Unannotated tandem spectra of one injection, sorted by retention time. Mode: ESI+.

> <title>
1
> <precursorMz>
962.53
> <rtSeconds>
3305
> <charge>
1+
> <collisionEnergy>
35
945.7038[100%]
825.4642[43%]
814.5032[26%]
746.3818[37%]
634.2026[18%]
565.6173[50%]
523.2225[9%]
475.4308[14%]

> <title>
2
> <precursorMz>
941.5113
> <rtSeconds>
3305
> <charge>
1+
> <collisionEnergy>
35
923.5063[15%]
795.2668[20%]
647.2702[51%]
597.0891[48%]
351.4311[22%]
303.3199[100%]

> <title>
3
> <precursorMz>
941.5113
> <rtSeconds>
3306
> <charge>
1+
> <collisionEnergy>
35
817.8811[69%]
755.2086[90%]
739.5750[69%]
540.9230[63%]
530.2803[100%]

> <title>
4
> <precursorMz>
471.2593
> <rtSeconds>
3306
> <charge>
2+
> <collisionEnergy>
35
772.7051[39%]
615.4276[40%]
607.3019[29%]
453.3264[95%]
440.9705[100%]
440.3081[54%]
435.6215[59%]
397.9580[54%]
390.0033[31%]
346.9824[21%]
263.3409[33%]
221.1499[41%]
212.9696[27%]
162.9858[22%]

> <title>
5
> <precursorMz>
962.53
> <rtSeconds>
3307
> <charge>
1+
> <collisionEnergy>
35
960.9356[5%]
944.2339[19%]
937.6706[7%]
893.6943[100%]
817.0592[53%]
812.6035[27%]
727.5345[12%]
718.1999[9%]
716.1926[27%]
682.2277[13%]
649.2399[9%]
601.5298[9%]
580.8735[28%]
548.5176[10%]

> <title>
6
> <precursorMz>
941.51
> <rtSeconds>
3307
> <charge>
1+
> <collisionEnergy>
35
795.4114[57%]
779.4860[31%]
743.2859[47%]
597.2635[20%]
595.3719[23%]
439.4513[100%]

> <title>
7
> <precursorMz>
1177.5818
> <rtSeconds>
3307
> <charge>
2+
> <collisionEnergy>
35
1996.1168[100%]
1993.0736[33%]
1988.5500[6%]
1980.4823[9%]
1978.6530[6%]
1976.6023[8%]
1956.9620[10%]
1948.3829[6%]
1942.8235[7%]
1937.8370[9%]
1907.8202[8%]
1890.8113[8%]
1840.9188[25%]
1699.4705[10%]

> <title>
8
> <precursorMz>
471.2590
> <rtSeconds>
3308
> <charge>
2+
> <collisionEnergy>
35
583.7427[52%]
456.7149[70%]
453.9935[22%]
453.2807[100%]
426.5426[17%]
423.2699[40%]
417.9110[54%]
409.3264[31%]
398.2304[17%]
396.9437[23%]
352.7703[18%]
276.9948[24%]
275.5282[38%]
233.3070[28%]

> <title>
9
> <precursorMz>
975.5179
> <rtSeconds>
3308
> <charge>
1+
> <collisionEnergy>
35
948.7373[23%]
932.8339[52%]
911.0245[25%]
822.6244[15%]
814.3546[17%]
795.3916[53%]
633.3015[18%]
626.7378[14%]
616.6252[17%]
597.0124[32%]
579.6798[30%]
458.4812[60%]
457.1899[100%]
440.2865[21%]

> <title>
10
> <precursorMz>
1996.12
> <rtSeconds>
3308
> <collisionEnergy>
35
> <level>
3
1993.5295[7%]
1989.2649[10%]
1983.8213[15%]
1983.1292[10%]
1969.0183[100%]
1958.3630[8%]
1953.9338[6%]
1944.0637[6%]
1927.5229[26%]
1920.5320[11%]
1916.7812[5%]
1912.2771[18%]
1902.4141[14%]
1824.4321[7%]

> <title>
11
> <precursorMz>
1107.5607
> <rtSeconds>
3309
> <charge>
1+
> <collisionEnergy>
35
1096.9370[41%]
1089.3950[100%]
1019.4913[13%]
975.8464[15%]

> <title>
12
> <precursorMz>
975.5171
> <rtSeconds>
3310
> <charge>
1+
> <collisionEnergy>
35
916.9200[25%]
893.0386[100%]
633.7141[58%]
624.1064[23%]
615.3997[43%]
598.4291[29%]
597.5494[39%]
561.7752[13%]
458.3635[64%]
457.5520[48%]

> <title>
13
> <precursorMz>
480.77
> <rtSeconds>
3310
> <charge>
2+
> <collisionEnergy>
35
795.4686[31%]
463.3493[59%]
462.0680[49%]
449.4157[61%]
448.3470[53%]
427.1936[36%]
407.0811[100%]
349.1653[34%]
348.3187[33%]
310.9880[32%]
295.0447[28%]
274.9806[34%]
271.3007[28%]
260.9574[66%]

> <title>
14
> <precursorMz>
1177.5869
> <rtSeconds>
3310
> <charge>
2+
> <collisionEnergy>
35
1998.7496[39%]
1989.3264[83%]
1988.5121[59%]
1982.3127[69%]
1981.3212[38%]
1973.9054[33%]
1970.8547[92%]
1966.2833[78%]
1952.5095[36%]
1927.6041[39%]
1912.4594[31%]
1895.0563[100%]
1849.4537[47%]
1749.6691[32%]

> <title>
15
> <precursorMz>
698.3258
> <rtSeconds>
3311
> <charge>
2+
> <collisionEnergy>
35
1148.1902[20%]
1089.3413[12%]
1070.1061[18%]
1015.2820[50%]
948.7337[33%]
680.5795[13%]
679.9131[40%]
677.1204[100%]
666.1286[14%]
654.4601[18%]
594.4423[12%]
556.7883[44%]
460.0807[58%]
306.3556[26%]

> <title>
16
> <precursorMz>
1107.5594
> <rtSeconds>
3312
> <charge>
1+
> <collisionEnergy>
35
1071.2791[47%]
927.0353[26%]
796.8232[15%]
764.8199[100%]

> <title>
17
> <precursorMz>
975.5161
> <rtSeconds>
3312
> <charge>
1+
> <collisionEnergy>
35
939.3900[37%]
845.1007[81%]
813.0690[29%]
731.3008[64%]
724.7164[100%]
633.2277[52%]
615.2267[41%]
598.6948[38%]
483.4012[34%]

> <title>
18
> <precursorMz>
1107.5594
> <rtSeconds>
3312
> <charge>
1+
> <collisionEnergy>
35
944.5929[19%]
934.2897[33%]
813.3560[100%]
674.3335[26%]

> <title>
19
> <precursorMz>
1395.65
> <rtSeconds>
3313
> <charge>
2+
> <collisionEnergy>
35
1999.1682[18%]
1997.5507[17%]
1996.8468[26%]
1991.2831[100%]
1989.5057[100%]
1985.2751[18%]
1981.2072[72%]
1973.7946[22%]
1956.1139[67%]
1954.5538[26%]
1943.2566[19%]
1917.6056[89%]
1906.0514[68%]
1890.0857[79%]

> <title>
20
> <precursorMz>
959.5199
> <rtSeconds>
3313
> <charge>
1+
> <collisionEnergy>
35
887.4485[10%]
813.0800[100%]
778.9019[6%]
699.3998[23%]
632.7620[10%]
620.8158[6%]
501.1279[12%]
483.8718[7%]
458.9148[7%]
457.2036[22%]
421.7302[6%]
381.4002[7%]

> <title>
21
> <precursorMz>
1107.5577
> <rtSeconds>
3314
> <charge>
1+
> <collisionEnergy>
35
1062.1338[65%]
1035.8842[69%]
486.6409[100%]

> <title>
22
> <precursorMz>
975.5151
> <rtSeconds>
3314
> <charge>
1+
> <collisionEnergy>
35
813.5615[24%]
615.7514[100%]
457.3950[30%]
439.4787[45%]
401.3751[61%]
319.1284[46%]

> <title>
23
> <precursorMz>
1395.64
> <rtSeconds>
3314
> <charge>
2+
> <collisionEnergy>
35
1998.6031[100%]
1995.9587[15%]
1992.7589[8%]
1988.7711[16%]
1987.5421[12%]
1982.0714[7%]
1975.9352[5%]
1969.0157[8%]
1934.4713[6%]
1900.7345[7%]
1893.8995[7%]
1876.8806[7%]
1869.9252[5%]
1841.0931[14%]

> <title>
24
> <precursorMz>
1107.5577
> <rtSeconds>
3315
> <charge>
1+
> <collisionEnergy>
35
1023.6954[18%]
615.3845[90%]
597.3778[100%]

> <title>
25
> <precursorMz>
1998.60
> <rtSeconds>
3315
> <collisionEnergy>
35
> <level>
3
1993.1062[100%]
1970.6770[29%]
1968.2068[33%]
1967.1125[29%]
1965.5847[20%]
1961.6443[36%]
1958.2256[40%]
1950.9392[30%]
1936.2605[29%]
1918.0029[17%]
1917.2732[45%]
1911.9436[62%]
1897.4795[20%]
1841.8159[93%]

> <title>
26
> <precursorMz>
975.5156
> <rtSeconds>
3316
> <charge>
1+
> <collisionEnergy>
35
913.5385[16%]
905.5167[100%]
889.1566[13%]
811.1242[15%]
474.8435[14%]
457.3511[28%]

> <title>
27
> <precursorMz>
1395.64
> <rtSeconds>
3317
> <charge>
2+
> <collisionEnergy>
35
1999.4313[19%]
1998.5476[24%]
1994.0219[13%]
1989.0873[19%]
1987.1931[8%]
1985.5526[8%]
1982.8225[34%]
1980.5154[38%]
1972.3752[13%]
1968.4479[10%]
1960.7872[20%]
1929.9407[100%]
1918.0367[24%]
1911.5704[12%]

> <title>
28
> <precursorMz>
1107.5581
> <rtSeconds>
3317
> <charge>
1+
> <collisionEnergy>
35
541.9694[100%]
503.3829[19%]

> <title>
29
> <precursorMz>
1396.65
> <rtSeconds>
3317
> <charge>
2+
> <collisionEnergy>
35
1998.5050[10%]
1996.7351[43%]
1993.1566[26%]
1984.8207[13%]
1979.9119[19%]
1977.4675[40%]
1973.8108[16%]
1973.1042[14%]
1963.7396[52%]
1961.6798[10%]
1960.7687[100%]
1952.0687[70%]
1898.8007[11%]
1741.6746[9%]

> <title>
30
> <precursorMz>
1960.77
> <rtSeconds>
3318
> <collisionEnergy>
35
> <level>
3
1957.3572[25%]
1951.0996[21%]
1947.0024[23%]
1945.5649[36%]
1936.1375[31%]
1934.8765[24%]
1933.6868[100%]
1924.6658[32%]
1923.2087[27%]
1907.4431[36%]
1895.3489[42%]
1887.3740[49%]
1874.7236[23%]
1826.0444[35%]

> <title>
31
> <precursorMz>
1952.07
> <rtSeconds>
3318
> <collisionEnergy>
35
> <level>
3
1946.1013[7%]
1932.5618[6%]
1919.8669[100%]
1917.5916[7%]
1916.5637[6%]
1912.6506[7%]
1905.8767[19%]
1905.0615[6%]
1902.5488[4%]
1900.2698[7%]
1877.9167[4%]
1875.3660[10%]
1740.2581[4%]

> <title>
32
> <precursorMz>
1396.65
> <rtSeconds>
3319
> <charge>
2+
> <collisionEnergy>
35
1991.8070[5%]
1987.6239[8%]
1985.2943[9%]
1982.9690[5%]
1982.1310[8%]
1963.9510[17%]
1962.9456[15%]
1961.8993[8%]
1954.2844[8%]
1950.6925[12%]
1945.1019[9%]
1940.6272[100%]
1899.8427[6%]
1851.2135[4%]

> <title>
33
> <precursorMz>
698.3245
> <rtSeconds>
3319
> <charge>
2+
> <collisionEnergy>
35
826.2236[100%]
740.6398[34%]
666.7046[35%]
624.7583[74%]
616.4841[81%]
496.2761[56%]
450.2378[37%]

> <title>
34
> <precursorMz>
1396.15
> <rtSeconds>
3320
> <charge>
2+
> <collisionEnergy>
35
1999.4567[33%]
1997.4535[66%]
1996.0140[71%]
1994.5160[75%]
1990.1649[100%]
1987.5623[37%]
1985.0432[46%]
1983.9584[32%]
1977.4406[64%]
1970.5343[35%]
1945.6552[40%]
1919.1937[42%]
1868.0402[38%]
1863.7198[37%]

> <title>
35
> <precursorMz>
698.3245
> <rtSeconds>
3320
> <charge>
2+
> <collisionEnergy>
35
1339.7275[25%]
1071.1077[22%]
1054.0786[7%]
939.9894[31%]
680.4666[38%]
666.8806[100%]
663.1177[15%]
661.9528[83%]
622.0021[42%]
536.2214[38%]
475.3345[22%]
463.5887[39%]
448.8090[7%]
212.8916[45%]

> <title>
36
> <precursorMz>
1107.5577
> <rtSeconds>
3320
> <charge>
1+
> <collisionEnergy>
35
957.9403[20%]
956.3447[26%]
897.6355[28%]
865.1655[51%]
643.3285[100%]

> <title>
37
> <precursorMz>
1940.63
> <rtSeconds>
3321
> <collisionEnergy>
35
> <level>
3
1933.8079[53%]
1930.2090[100%]
1926.8032[41%]
1920.4937[16%]
1917.5200[39%]
1914.1797[16%]
1910.7336[34%]
1909.9998[39%]
1908.2551[24%]
1885.9094[23%]
1881.2439[19%]
1869.3530[14%]
1859.2822[14%]
1802.9895[13%]

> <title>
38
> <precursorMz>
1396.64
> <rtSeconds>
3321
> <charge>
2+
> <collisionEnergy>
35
1999.9314[26%]
1996.4457[25%]
1995.5902[55%]
1994.8469[26%]
1989.9022[96%]
1980.0729[100%]
1978.0817[29%]
1968.7172[26%]
1955.9340[86%]
1950.2064[23%]
1941.7162[44%]
1931.9823[53%]
1853.9745[30%]
1827.6117[51%]

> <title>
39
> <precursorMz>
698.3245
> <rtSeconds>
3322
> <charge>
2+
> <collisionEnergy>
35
1120.2942[75%]
870.3577[94%]
794.1833[100%]
666.4541[33%]
654.3615[12%]
618.9810[19%]
616.5544[27%]
615.6994[80%]
590.5659[18%]
574.4150[26%]
573.3223[19%]
472.7632[21%]
470.7913[36%]
351.1205[18%]

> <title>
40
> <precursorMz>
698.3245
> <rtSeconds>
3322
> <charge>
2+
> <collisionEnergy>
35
1017.5515[17%]
848.5767[20%]
689.0938[19%]
664.4349[100%]
652.2020[13%]
639.4600[16%]
583.1793[6%]
557.1692[8%]
546.1893[10%]
523.2426[20%]
450.4146[21%]
432.2629[13%]
335.2294[8%]
289.1345[22%]

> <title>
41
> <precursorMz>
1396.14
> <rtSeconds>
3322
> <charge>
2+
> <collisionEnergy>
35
1997.9235[64%]
1996.9298[31%]
1995.4589[100%]
1988.2365[14%]
1986.8201[42%]
1983.9047[47%]
1980.6356[18%]
1976.7131[23%]
1956.5045[16%]
1940.0135[17%]
1938.6578[22%]
1923.9254[42%]
1892.3645[28%]
1879.1803[19%]

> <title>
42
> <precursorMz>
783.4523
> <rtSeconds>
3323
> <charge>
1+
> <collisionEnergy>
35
544.4829[68%]
533.9095[100%]
404.5043[29%]
244.5106[92%]

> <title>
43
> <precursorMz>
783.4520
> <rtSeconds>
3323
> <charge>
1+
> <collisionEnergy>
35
737.6124[9%]
589.1068[11%]
514.1556[17%]
481.5571[23%]
422.9808[16%]
355.0049[100%]
285.0302[45%]

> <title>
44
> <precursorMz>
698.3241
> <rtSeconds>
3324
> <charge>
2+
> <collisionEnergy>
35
1150.2538[28%]
1127.9336[23%]
947.8726[31%]
813.1680[37%]
686.3822[100%]
667.5410[46%]
641.4090[12%]
632.5643[12%]
600.0098[12%]
560.9527[19%]
517.0305[15%]
495.9865[51%]
349.3062[14%]
284.3859[16%]

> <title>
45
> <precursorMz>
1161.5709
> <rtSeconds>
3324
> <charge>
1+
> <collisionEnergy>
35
1130.4434[100%]
1113.0232[10%]
1030.5577[22%]
837.3809[15%]
811.4091[13%]
320.7085[10%]

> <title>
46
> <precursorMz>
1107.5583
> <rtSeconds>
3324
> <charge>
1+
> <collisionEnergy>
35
1037.8875[21%]
948.3862[66%]
947.0288[93%]
636.4521[100%]
624.5415[37%]
620.5188[21%]

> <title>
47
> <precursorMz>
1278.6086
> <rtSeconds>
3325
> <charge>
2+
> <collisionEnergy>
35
1999.8126[16%]
1998.5961[84%]
1994.0066[26%]
1991.9049[33%]
1983.6146[17%]
1981.5510[18%]
1980.8455[100%]
1952.6337[11%]
1947.4957[9%]
1918.0580[9%]
1904.0397[36%]
1856.9227[17%]
1831.7195[8%]
1801.5994[8%]

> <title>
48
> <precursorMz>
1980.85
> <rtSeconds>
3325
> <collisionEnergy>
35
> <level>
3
1979.1404[100%]
1969.3660[4%]
1959.5911[5%]
1955.0632[8%]

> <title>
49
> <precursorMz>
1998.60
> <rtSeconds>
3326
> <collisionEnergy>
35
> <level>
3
1995.3533[28%]
1991.4280[75%]
1988.1501[32%]
1986.5076[34%]
1973.8015[49%]
1969.8625[43%]
1955.0378[31%]
1948.0188[77%]
1944.4802[49%]
1928.8630[100%]
1925.9194[40%]
1918.6584[71%]
1898.1868[87%]
1892.7109[55%]

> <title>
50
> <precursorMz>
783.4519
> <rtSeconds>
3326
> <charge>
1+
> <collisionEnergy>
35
765.2256[32%]
645.1398[20%]
615.3648[100%]
457.4462[73%]
456.8396[50%]
399.2845[80%]
383.4118[50%]

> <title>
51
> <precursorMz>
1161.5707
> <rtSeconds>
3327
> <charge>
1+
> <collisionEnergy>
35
837.4453[46%]
761.4470[73%]
733.2413[73%]
611.8348[100%]
353.3955[100%]
306.9824[76%]

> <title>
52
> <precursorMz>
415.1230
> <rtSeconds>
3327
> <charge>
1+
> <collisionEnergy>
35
288.8541[100%]
228.8946[98%]
187.0203[17%]
168.8598[47%]
126.9436[35%]

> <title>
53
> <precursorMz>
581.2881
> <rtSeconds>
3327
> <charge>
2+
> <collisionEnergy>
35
1043.9099[35%]
1012.5208[40%]
890.2602[48%]
820.1791[40%]
571.6172[37%]
562.1887[64%]
500.4119[56%]
419.2735[36%]
405.4329[100%]
349.5073[44%]
276.5175[54%]
242.3974[45%]
212.1505[33%]
204.1718[41%]

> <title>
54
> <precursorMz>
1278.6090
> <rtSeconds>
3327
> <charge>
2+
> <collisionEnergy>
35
1992.7146[17%]
1985.3744[18%]
1984.4091[12%]
1979.2340[100%]
1972.2435[21%]
1963.7272[22%]
1959.9943[48%]
1956.6749[59%]
1955.6785[13%]
1952.4044[59%]
1949.5487[36%]
1944.5106[18%]
1906.9879[20%]
1896.6254[12%]

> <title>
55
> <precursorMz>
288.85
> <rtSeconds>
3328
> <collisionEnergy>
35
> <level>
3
228.9792[100%]
211.0956[34%]
186.9848[19%]
168.8270[49%]
108.9124[50%]

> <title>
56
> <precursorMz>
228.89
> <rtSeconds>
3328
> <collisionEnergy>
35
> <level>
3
187.0203[100%]
168.9279[22%]
108.9925[14%]

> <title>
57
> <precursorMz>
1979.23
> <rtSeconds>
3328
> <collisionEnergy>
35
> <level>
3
1977.2754[36%]
1975.1929[94%]
1971.6631[46%]
1970.6621[44%]
1968.7681[45%]
1963.9016[100%]
1959.5935[81%]
1957.4299[35%]
1949.4392[32%]
1933.9255[89%]
1927.9954[28%]
1916.1091[28%]
1853.8687[20%]
1845.6392[99%]

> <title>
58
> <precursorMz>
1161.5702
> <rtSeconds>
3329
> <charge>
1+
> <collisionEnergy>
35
1148.0234[45%]
1143.7136[100%]
936.9487[19%]
889.2466[22%]
867.6611[27%]
820.7566[68%]
738.4379[45%]
621.9221[40%]
620.2228[37%]
610.0283[29%]
608.3141[73%]
372.2139[79%]

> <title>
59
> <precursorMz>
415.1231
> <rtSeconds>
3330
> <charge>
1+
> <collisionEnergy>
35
288.8654[84%]
228.9551[100%]
186.9872[11%]
168.8159[34%]
126.9037[26%]

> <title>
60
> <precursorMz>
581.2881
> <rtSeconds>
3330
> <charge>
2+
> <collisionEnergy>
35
802.6927[40%]
571.5911[32%]
563.4014[25%]
558.7366[58%]
545.9879[43%]
507.5054[40%]
437.4298[56%]
433.3100[23%]
422.9528[25%]
390.1000[36%]
361.6185[100%]
300.2211[26%]
255.2182[88%]
189.0062[21%]

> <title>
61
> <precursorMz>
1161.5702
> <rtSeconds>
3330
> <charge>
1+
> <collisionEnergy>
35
1136.8501[100%]
468.5179[57%]

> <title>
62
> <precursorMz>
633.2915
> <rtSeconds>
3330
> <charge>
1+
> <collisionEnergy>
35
601.3465[100%]
510.2591[33%]
478.2491[4%]
460.3615[6%]

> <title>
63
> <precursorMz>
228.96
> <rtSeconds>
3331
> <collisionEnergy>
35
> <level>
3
187.0288[100%]
169.1071[52%]
126.9915[41%]
109.0328[42%]
102.7147[10%]
81.0815[17%]

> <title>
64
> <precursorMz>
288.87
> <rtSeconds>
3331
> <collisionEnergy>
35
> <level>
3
270.7375[35%]
228.9155[100%]
211.4543[51%]
210.6832[52%]
187.1813[16%]
168.9054[66%]
126.8847[13%]

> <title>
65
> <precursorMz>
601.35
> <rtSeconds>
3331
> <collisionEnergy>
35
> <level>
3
583.3671[34%]
478.3065[56%]
465.2059[8%]
464.3311[7%]
460.2319[100%]
437.2194[5%]
337.2214[5%]

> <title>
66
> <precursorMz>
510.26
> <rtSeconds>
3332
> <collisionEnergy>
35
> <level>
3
478.1425[100%]
370.3533[16%]
369.2866[79%]
339.3806[5%]
338.1528[6%]
337.1945[60%]

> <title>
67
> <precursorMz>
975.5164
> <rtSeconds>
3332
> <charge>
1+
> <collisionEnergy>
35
813.4162[24%]
634.0165[34%]
632.8370[53%]
620.1491[24%]
616.1436[100%]
603.2538[15%]
597.6577[41%]
468.7665[13%]
458.1091[16%]
440.2875[33%]
439.1971[9%]
421.8889[18%]
392.0309[15%]
381.3620[10%]

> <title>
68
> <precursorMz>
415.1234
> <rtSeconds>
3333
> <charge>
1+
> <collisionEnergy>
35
288.9140[100%]
228.8858[97%]
187.0116[15%]
126.9309[36%]

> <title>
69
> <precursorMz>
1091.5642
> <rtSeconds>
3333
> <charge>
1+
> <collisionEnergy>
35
992.8748[18%]
971.2900[37%]
958.4674[100%]
945.7781[23%]
683.3526[52%]
671.8300[17%]
660.6178[21%]
292.9992[22%]

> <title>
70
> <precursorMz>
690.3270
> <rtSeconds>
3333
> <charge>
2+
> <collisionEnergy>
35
1029.2950[39%]
966.6965[62%]
944.6528[45%]
934.8704[83%]
642.3286[71%]
625.9897[76%]
559.2112[55%]
558.3178[41%]
528.1616[44%]
522.4490[77%]
518.4987[100%]
517.2402[42%]
363.7026[43%]
256.2202[48%]

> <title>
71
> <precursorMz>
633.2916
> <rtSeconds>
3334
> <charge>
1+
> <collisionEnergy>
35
601.2634[100%]
510.2357[21%]

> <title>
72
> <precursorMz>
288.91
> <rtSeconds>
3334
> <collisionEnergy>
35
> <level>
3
229.0197[100%]
225.5920[8%]
210.6410[10%]
196.6605[15%]
168.6514[89%]
138.8467[8%]
127.0226[18%]

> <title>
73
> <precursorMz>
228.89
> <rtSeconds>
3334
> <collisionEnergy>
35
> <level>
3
187.0313[100%]
168.8603[10%]
126.9867[45%]
109.1950[5%]

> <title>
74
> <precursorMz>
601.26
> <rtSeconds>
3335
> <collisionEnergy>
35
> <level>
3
583.3820[28%]
478.3055[48%]
465.1262[7%]
464.3093[7%]
460.3271[100%]
442.2759[5%]
337.1664[8%]

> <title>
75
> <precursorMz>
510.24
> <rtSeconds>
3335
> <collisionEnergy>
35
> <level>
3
478.2078[100%]
370.2869[13%]
369.1696[73%]
337.2557[47%]

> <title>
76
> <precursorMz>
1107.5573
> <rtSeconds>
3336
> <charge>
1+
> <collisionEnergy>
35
1089.7694[25%]
1059.1238[100%]
587.2311[24%]

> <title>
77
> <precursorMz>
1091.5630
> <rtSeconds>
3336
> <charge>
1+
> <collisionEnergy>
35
1073.0278[52%]
1065.7206[42%]
1061.2052[51%]
979.5492[35%]
815.4547[76%]
795.0652[41%]
604.5250[100%]
573.9379[74%]
432.9060[40%]

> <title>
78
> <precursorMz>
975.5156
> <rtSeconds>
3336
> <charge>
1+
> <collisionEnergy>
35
814.2939[43%]
615.7115[47%]
598.6518[66%]
554.8503[67%]
458.7330[100%]
458.1204[64%]
457.4318[62%]
456.0552[61%]
381.2015[64%]
379.2523[65%]
358.1789[53%]

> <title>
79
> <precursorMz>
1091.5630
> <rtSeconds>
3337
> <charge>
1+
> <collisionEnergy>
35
995.1700[100%]

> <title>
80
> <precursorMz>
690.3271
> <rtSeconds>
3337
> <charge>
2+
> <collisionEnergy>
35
1149.9486[31%]
983.7166[30%]
858.9191[71%]
709.3098[81%]
667.2717[72%]
657.9973[100%]
655.0526[29%]
608.9375[79%]
546.3657[28%]
528.2308[25%]
513.9291[29%]
441.6373[44%]
430.7033[55%]
339.4698[29%]

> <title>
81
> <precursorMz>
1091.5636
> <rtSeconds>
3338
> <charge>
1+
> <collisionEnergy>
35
998.6013[96%]
997.3767[90%]
989.1744[60%]
957.4615[63%]
929.3999[100%]
455.4429[73%]

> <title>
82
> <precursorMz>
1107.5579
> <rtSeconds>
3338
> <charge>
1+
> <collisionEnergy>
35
1045.1299[100%]
747.0212[21%]
741.8762[9%]

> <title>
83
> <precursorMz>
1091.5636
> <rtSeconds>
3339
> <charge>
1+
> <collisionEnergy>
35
1056.1876[100%]
828.8615[100%]
499.5949[98%]

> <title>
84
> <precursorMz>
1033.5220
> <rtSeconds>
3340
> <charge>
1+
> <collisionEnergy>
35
871.2726[100%]
814.7299[22%]
579.5151[49%]
394.2599[32%]

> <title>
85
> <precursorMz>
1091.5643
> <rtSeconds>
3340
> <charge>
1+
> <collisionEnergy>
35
916.4377[100%]
840.2817[23%]

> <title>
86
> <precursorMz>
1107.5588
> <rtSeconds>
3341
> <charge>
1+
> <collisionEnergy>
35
1075.5369[96%]
1051.6680[16%]
1021.7954[100%]
1010.3442[20%]
811.0098[33%]
799.2901[41%]
633.7882[22%]

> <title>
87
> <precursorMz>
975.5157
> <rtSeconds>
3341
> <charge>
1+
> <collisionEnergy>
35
959.3989[36%]
915.7853[26%]
910.5070[40%]
885.6899[21%]
650.5474[13%]
633.2549[100%]
579.5237[39%]
523.2039[17%]
454.2747[56%]
334.3080[14%]

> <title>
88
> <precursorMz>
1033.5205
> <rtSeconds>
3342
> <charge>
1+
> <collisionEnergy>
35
1023.6206[25%]
989.3475[44%]
691.1233[82%]
672.4479[100%]
515.1189[70%]

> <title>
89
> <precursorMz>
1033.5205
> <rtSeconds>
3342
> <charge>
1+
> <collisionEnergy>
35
499.6053[66%]
421.2589[100%]

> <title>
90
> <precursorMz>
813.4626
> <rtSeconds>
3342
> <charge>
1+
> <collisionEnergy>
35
794.6558[6%]
633.3206[24%]
615.5953[100%]
614.8369[39%]
597.3834[94%]
579.4834[31%]
551.0560[7%]
457.2931[65%]
439.2154[90%]
427.3690[9%]
421.1982[44%]
351.1871[7%]
311.2308[6%]
234.8290[7%]

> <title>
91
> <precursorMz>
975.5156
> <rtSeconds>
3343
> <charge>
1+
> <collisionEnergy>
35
957.0813[31%]
836.4715[13%]
813.2127[100%]
650.4658[12%]
615.5626[25%]
597.9317[33%]
533.6982[16%]
421.1315[57%]

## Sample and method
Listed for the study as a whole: food metagenome, blank sample
Acquired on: LTQ-FT (Thermo Fisher Scientific)
Run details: organism: food metagenome; food: Tofu
Study: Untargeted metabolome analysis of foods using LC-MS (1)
